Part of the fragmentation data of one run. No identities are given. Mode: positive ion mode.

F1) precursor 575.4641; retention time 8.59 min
80.9489, 86; 95.0798, 60
188.9129, 68; 407.9887, 58
418.3650, 58; 532.3740, 78
571.7286, 62; 572.0621, 130
573.5016, 185; 575.4638, 999

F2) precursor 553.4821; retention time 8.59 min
87.0482, 46; 95.0888, 39
237.2225, 54; 255.2286, 91
298.3474, 72; 550.5707, 74
550.6266, 999; 551.3703, 63
551.6288, 516; 551.7026, 64

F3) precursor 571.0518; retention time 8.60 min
81.0320, 123; 117.9547, 128
157.1085, 167; 184.8862, 148
190.9014, 128; 290.1768, 138
332.9999, 123; 371.1685, 157
568.3509, 128; 571.0526, 999

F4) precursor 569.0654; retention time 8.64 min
121.1008, 584; 184.0396, 538
190.9047, 569; 200.9561, 599
283.2791, 999; 310.3040, 784
311.3001, 615; 325.2362, 615
352.8010, 784; 458.8500, 584

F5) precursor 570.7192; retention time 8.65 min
81.0287, 45; 117.0906, 84
157.1021, 68; 175.1341, 36
215.1431, 45; 352.7999, 54
356.2927, 37; 567.3975, 37
568.5562, 88; 570.7183, 999

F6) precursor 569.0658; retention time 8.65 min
81.0312, 552; 99.0799, 494
175.1329, 705; 215.1454, 976
244.1634, 470; 263.9569, 411
310.3102, 893; 496.3141, 458
567.4228, 999; 567.4691, 400

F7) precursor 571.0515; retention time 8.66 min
175.1454, 47; 184.8905, 34
186.1215, 97; 247.8386, 35
443.2645, 34; 447.2938, 56
531.7092, 34; 568.5762, 83
569.4077, 34; 571.0505, 999

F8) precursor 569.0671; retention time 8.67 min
117.0942, 999; 215.1481, 801
282.2805, 504; 283.2645, 342
284.8149, 351; 310.3141, 945
311.3086, 495; 352.8037, 468
409.2552, 342; 430.3153, 306

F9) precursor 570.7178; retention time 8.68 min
81.0310, 107; 117.0938, 130
186.1314, 49; 229.1545, 51
360.7541, 56; 390.9245, 48
482.8961, 46; 567.4189, 72
568.5695, 56; 570.7198, 999

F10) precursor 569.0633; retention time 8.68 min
157.1121, 373; 184.8883, 395
186.1255, 680; 215.1452, 472
234.1829, 351; 267.1815, 439
282.2769, 999; 463.5150, 362
567.2728, 362; 567.3207, 450

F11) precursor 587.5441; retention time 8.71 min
80.9486, 124; 107.8682, 100
248.8598, 199; 369.7878, 121
386.8510, 97; 416.7620, 91
555.2463, 97; 585.4286, 103
585.5226, 115; 587.5500, 999

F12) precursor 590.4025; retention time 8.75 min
184.8855, 74; 215.1456, 55
284.8132, 111; 338.0994, 53
384.7424, 53; 388.8703, 58
585.4763, 58; 587.5507, 999
588.5507, 402; 590.3987, 781

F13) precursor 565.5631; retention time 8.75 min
281.2918, 210; 282.2761, 647
283.2823, 184; 284.8129, 124
299.3051, 277; 310.3103, 893
311.3142, 129; 327.3378, 261
563.3732, 194; 565.5620, 999

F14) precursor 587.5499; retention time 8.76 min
108.9618, 59; 145.1218, 73
244.1788, 84; 267.1683, 63
285.0143, 67; 286.8559, 75
321.1634, 69; 529.1600, 61
585.4291, 98; 587.5551, 999

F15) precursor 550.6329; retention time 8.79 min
137.1234, 21; 162.9125, 16
282.2775, 24; 298.3459, 126
385.7371, 16; 446.7088, 18
469.1406, 16; 512.4254, 17
547.3814, 25; 550.6298, 999

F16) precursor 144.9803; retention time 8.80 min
121.9652, 999; 122.9681, 58
123.9643, 71; 131.9606, 122
144.9832, 326

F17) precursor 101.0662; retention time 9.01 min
83.0843, 999; 92.9272, 311
98.0054, 459

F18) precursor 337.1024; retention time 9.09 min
107.9679, 37; 124.0829, 35
152.0064, 41; 169.0351, 131
184.8833, 35; 191.0310, 49
195.1734, 49; 240.0782, 41
291.1862, 44; 337.1036, 999

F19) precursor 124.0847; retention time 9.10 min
83.0604, 40; 122.0882, 8
124.0870, 999

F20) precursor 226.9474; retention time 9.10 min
90.9757, 999; 118.9692, 53
119.9790, 95; 158.9621, 401
161.9707, 56; 162.9686, 53
179.9618, 53; 184.9846, 73
186.1132, 68

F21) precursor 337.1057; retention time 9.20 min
100.0752, 45; 151.0118, 41
169.0222, 39; 185.0132, 41
227.2260, 60; 252.8763, 47
309.0872, 50; 312.9396, 39
335.1491, 39; 337.1030, 999

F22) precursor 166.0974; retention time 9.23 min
96.0708, 37; 121.0573, 29
123.0661, 32; 123.9893, 54
124.0851, 999; 125.0858, 145
148.0880, 135; 148.1112, 23
150.0671, 62; 166.0992, 855

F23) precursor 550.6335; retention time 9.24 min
82.9446, 15; 158.1253, 21
184.8908, 33; 270.9243, 15
295.8957, 16; 297.3305, 22
298.3479, 60; 299.3538, 34
530.3292, 15; 550.6297, 999

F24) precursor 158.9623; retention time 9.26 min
90.9767, 999; 117.9587, 143
145.0861, 87; 158.9642, 62

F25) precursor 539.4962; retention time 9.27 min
97.1011, 127; 200.9547, 215
247.2391, 327; 262.2564, 166
265.2536, 285; 281.2975, 148
282.2772, 272; 311.2917, 999
518.4818, 136; 537.5307, 176

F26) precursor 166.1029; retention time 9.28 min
83.0556, 72; 84.0429, 61
84.0631, 87; 85.0351, 41
124.0548, 59; 124.0855, 999
125.0780, 133; 148.0961, 72
149.0798, 72

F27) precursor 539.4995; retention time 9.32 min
121.0981, 149; 169.0342, 160
247.9174, 121; 265.2532, 303
299.3080, 247; 311.2425, 160
311.2964, 999; 312.2979, 185
537.2721, 126; 537.5259, 239

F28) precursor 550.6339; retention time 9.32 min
158.9653, 19; 204.1528, 19
206.1456, 20; 218.9196, 21
281.2245, 17; 298.3458, 103
386.9833, 18; 395.4801, 18
547.5092, 25; 550.6298, 999

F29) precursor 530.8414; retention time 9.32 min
90.9786, 170; 141.0484, 74
158.9454, 85; 158.9644, 69
164.8940, 90; 184.8950, 109
190.8979, 101; 226.9505, 999
277.0880, 80; 294.9382, 112

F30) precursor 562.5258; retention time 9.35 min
158.9644, 509; 226.9528, 782
264.2700, 999; 282.2725, 456
544.5043, 737; 559.3414, 281
559.3799, 273; 559.5129, 858
560.3927, 300; 560.5250, 475

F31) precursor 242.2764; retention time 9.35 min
85.1024, 352; 107.9675, 535
174.9668, 352; 175.0320, 239
177.2109, 295; 184.8963, 999
186.0202, 310; 195.9688, 239
210.8879, 281; 238.0006, 408

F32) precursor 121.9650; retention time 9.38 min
106.0665, 83; 114.9757, 83
121.9649, 999

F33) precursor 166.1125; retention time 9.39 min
93.0731, 61; 107.0590, 106
120.0776, 43; 123.0751, 65
124.0860, 999; 125.0831, 121

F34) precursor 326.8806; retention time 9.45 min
90.9772, 999; 153.1102, 82
158.9634, 569; 165.0468, 71
190.8965, 106; 239.9760, 77
251.9212, 97; 271.1345, 75
287.1715, 93; 307.0587, 77

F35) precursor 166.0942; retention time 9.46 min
81.0422, 45; 83.0614, 40
116.9928, 31; 123.0904, 40
124.0868, 847; 125.0804, 74
127.0530, 34; 148.0560, 52
148.0855, 69; 166.0980, 999

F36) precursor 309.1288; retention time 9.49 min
83.0888, 61; 140.0688, 89
140.9725, 70; 152.9659, 97
175.0383, 72; 226.9501, 64
263.9612, 70; 268.9965, 70
307.1481, 128; 309.1306, 999

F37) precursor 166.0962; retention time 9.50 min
107.0600, 36; 123.0608, 36
124.0869, 999; 125.0690, 102
125.0867, 65; 139.0877, 29
148.0687, 35; 148.0885, 107
149.0973, 27; 166.0970, 908

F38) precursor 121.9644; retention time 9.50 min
107.0759, 114; 108.0685, 163
121.9659, 999

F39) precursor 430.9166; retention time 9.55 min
90.9752, 281; 158.9657, 325
222.9762, 165; 226.9224, 107
226.9505, 999; 227.9541, 141
414.2946, 148; 428.3034, 92
429.2612, 138; 429.3155, 315

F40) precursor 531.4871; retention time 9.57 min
90.9776, 61; 158.9672, 299
184.8895, 55; 190.9007, 60
226.9525, 593; 244.0656, 43
294.9409, 47; 362.9424, 49
479.0059, 40; 531.4833, 999

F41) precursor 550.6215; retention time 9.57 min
226.9276, 18; 285.8949, 14
298.3488, 102; 316.1938, 13
348.8937, 14; 384.9278, 13
427.1392, 13; 431.6549, 20
547.3762, 15; 550.6289, 999

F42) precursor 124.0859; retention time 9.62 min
83.0609, 20; 124.0871, 999

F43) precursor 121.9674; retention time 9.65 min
96.0793, 174; 105.0443, 181
121.9675, 999

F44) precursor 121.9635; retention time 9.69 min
94.0667, 290; 121.9662, 999

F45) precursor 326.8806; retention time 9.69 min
87.9759, 52; 90.9763, 999
111.1155, 45; 148.0069, 69
158.9650, 787; 190.0038, 55
190.9105, 59; 201.0157, 41
279.8999, 52; 325.2698, 99

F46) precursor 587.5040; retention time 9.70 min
90.9784, 82; 159.1219, 59
216.9306, 78; 244.1674, 93
294.9342, 65; 307.2870, 63
373.0228, 70; 583.9047, 78
585.5076, 70; 587.5075, 999

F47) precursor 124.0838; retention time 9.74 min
83.0617, 11; 100.9476, 5
107.0609, 6; 124.0870, 999

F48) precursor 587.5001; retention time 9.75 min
111.1174, 112; 216.9239, 190
280.9623, 121; 315.1892, 91
331.2632, 145; 352.8004, 109
352.9101, 100; 420.9969, 88
584.5700, 124; 587.5027, 999

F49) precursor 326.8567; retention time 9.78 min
90.9762, 999; 131.9992, 54
158.9641, 635; 183.0666, 60
190.8994, 111; 260.9534, 51
263.8929, 49; 269.1712, 53
284.0867, 54; 325.1575, 82

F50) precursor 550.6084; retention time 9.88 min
107.9678, 286; 147.0130, 131
216.9198, 148; 226.9494, 266
273.1943, 125; 298.3510, 999
299.2058, 115; 299.3468, 122
537.1074, 135; 547.5106, 148

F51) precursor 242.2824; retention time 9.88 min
85.1027, 31; 90.9799, 108
107.9701, 41; 158.9645, 29
172.9794, 29; 173.9867, 43
174.0032, 75; 195.9585, 33
208.9973, 43; 242.2847, 999

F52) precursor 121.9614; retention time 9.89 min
121.9655, 999; 122.0701, 162
122.0947, 223

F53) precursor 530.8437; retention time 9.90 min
90.9758, 127; 158.9651, 264
198.9854, 61; 226.9518, 999
227.9536, 95; 293.0040, 61
331.9411, 77; 362.9266, 75
362.9621, 109; 529.2547, 65

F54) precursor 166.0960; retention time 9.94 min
83.0588, 23; 84.0555, 30
107.0628, 54; 121.0752, 36
123.0969, 32; 124.0871, 732
125.0687, 61; 125.0886, 37
149.0940, 34; 166.0970, 999

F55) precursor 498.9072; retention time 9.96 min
90.9753, 155; 145.9460, 112
158.9672, 466; 162.9997, 152
226.9528, 999; 264.9835, 146
294.9455, 271; 362.9272, 215
496.3355, 149; 497.2635, 139

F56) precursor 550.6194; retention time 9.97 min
158.9647, 20; 226.9559, 20
243.9372, 16; 282.9917, 15
298.3461, 95; 299.3428, 20
535.5449, 19; 536.8124, 20
548.3455, 24; 550.6275, 999

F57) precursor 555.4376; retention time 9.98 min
216.9273, 247; 226.9566, 193
273.1834, 320; 299.1931, 149
327.2323, 523; 551.6156, 130
552.6357, 999; 553.3330, 606
553.6259, 235; 555.4330, 951

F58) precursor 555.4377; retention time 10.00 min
195.9693, 77; 216.9188, 112
226.9508, 92; 273.1770, 80
299.1948, 114; 327.2311, 196
552.6390, 374; 553.3478, 199
553.8453, 234; 555.4354, 999

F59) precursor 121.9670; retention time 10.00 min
95.0569, 51; 98.9504, 41
107.0667, 72; 108.9492, 60
121.9660, 999

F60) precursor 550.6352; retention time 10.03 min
107.9682, 14; 216.9283, 20
218.9263, 21; 298.3464, 110
299.3483, 31; 415.1710, 12
480.2310, 12; 534.5306, 12
548.4758, 14; 550.6294, 999

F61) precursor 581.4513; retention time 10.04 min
226.9500, 95; 300.2022, 82
301.2120, 247; 302.2060, 91
324.8210, 102; 325.2131, 247
327.2297, 121; 578.6555, 179
579.6663, 123; 581.4481, 999

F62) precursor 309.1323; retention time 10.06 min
90.9737, 67; 107.9620, 70
134.9993, 65; 228.1220, 61
239.1389, 70; 241.9805, 59
242.0555, 65; 248.1365, 76
307.1507, 96; 309.1325, 999

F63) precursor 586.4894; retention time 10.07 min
90.9775, 427; 158.9674, 659
170.0286, 281; 240.9920, 369
303.2246, 999; 323.8294, 310
329.1367, 320; 396.7368, 291
583.4179, 388; 583.4737, 698

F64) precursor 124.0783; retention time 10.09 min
83.0592, 999

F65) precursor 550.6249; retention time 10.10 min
87.0460, 14; 97.0693, 15
177.9112, 18; 190.8924, 14
195.9683, 15; 275.1601, 15
298.3456, 122; 298.9527, 15
299.3488, 33; 550.6299, 999

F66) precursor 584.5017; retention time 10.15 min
158.9650, 246; 226.9502, 287
301.2101, 860; 325.2054, 543
326.2167, 256; 581.4493, 999
582.3622, 476; 582.4590, 733
582.8702, 400; 584.5088, 994

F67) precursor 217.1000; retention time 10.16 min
80.9466, 356; 90.9735, 113
150.9362, 67; 189.1073, 61
217.1028, 999

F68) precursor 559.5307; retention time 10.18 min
158.9628, 999; 169.0152, 456
195.1160, 380; 226.9489, 880
323.9771, 369; 345.2375, 358
362.9168, 348; 410.9834, 467
422.9660, 445; 459.2961, 565

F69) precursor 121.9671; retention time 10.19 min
98.9480, 71; 106.0661, 66
121.9647, 999

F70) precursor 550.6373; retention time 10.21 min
87.0452, 22; 107.9651, 26
243.9395, 11; 258.1198, 12
286.3158, 12; 298.3452, 91
299.3506, 16; 345.2394, 15
350.8236, 12; 550.6295, 999

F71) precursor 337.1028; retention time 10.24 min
103.0715, 27; 107.0692, 37
158.9622, 42; 226.9561, 28
258.1246, 30; 269.0057, 32
269.0649, 38; 279.1617, 31
335.2161, 27; 337.1065, 999

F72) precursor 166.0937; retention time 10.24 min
82.0299, 47; 83.0621, 141
84.0419, 80; 121.9725, 39
122.0919, 38; 124.0637, 36
124.0876, 831; 125.0844, 180
137.1063, 47; 166.0970, 999

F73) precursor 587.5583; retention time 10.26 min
184.9947, 276; 195.9621, 247
213.0151, 266; 216.9257, 438
316.1919, 276; 420.8852, 381
494.8964, 371; 545.9844, 266
585.3716, 390; 585.4807, 999

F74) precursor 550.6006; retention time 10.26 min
111.1195, 176; 203.1319, 154
208.8875, 154; 226.9493, 260
298.3475, 999; 299.3485, 286
343.2196, 163; 367.0154, 211
389.2053, 172; 548.3235, 194

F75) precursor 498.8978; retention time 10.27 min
90.9768, 413; 158.9638, 457
190.0169, 183; 191.0724, 105
192.0247, 139; 226.9524, 999
227.9550, 224; 294.9380, 105
362.9286, 146; 496.8041, 132

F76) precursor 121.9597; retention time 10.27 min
94.0649, 999; 106.0638, 861

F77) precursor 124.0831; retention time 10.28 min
83.0611, 35; 84.0432, 8
100.9555, 5; 105.0456, 6
108.0555, 7; 124.0867, 999

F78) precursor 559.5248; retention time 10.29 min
90.9790, 30; 158.9604, 39
216.9239, 45; 226.9515, 97
291.1191, 30; 294.9398, 56
420.8912, 38; 423.8408, 30
557.0272, 49; 559.5187, 999

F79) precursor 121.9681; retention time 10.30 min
121.9655, 999; 122.0717, 114
122.0972, 208

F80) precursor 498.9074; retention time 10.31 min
90.9765, 380; 101.0697, 141
158.9663, 356; 226.9516, 999
294.9392, 54; 348.9944, 54
362.9200, 159; 434.0403, 54
497.2815, 101; 497.3104, 81

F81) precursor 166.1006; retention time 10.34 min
81.0354, 53; 107.0613, 74
124.0870, 999; 125.0800, 73
125.0966, 40; 125.1334, 65
127.0720, 40; 148.0834, 74
149.0841, 58; 166.0977, 776

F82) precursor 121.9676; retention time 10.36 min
98.9130, 44; 118.9584, 33
121.9667, 999

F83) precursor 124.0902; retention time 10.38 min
83.0624, 18; 84.0549, 5
107.0605, 6; 124.0867, 999

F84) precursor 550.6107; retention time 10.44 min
117.0934, 145; 226.9466, 227
265.2191, 145; 279.0326, 150
296.3324, 218; 298.3483, 999
299.3554, 222; 310.1689, 159
481.2263, 150; 548.5388, 209

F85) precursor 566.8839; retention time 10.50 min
90.9717, 164; 155.0433, 130
158.9639, 311; 226.9496, 999
294.9398, 364; 295.9369, 160
311.3127, 134; 362.9186, 264
430.9150, 424; 564.6383, 224

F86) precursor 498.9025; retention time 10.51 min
90.9764, 235; 158.9653, 243
195.9690, 64; 226.9525, 999
294.9377, 87; 362.9241, 195
399.2331, 75; 430.8986, 61
461.3842, 64; 496.5111, 101

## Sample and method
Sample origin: Homo sapiens
Mass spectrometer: impact
Time: day 24
Extract: ethanol-water (9:1)
Material: feces
Clinical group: healthy
Method: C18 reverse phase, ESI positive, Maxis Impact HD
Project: Malawi Legume Study
Keywords: Stool, metabolomics
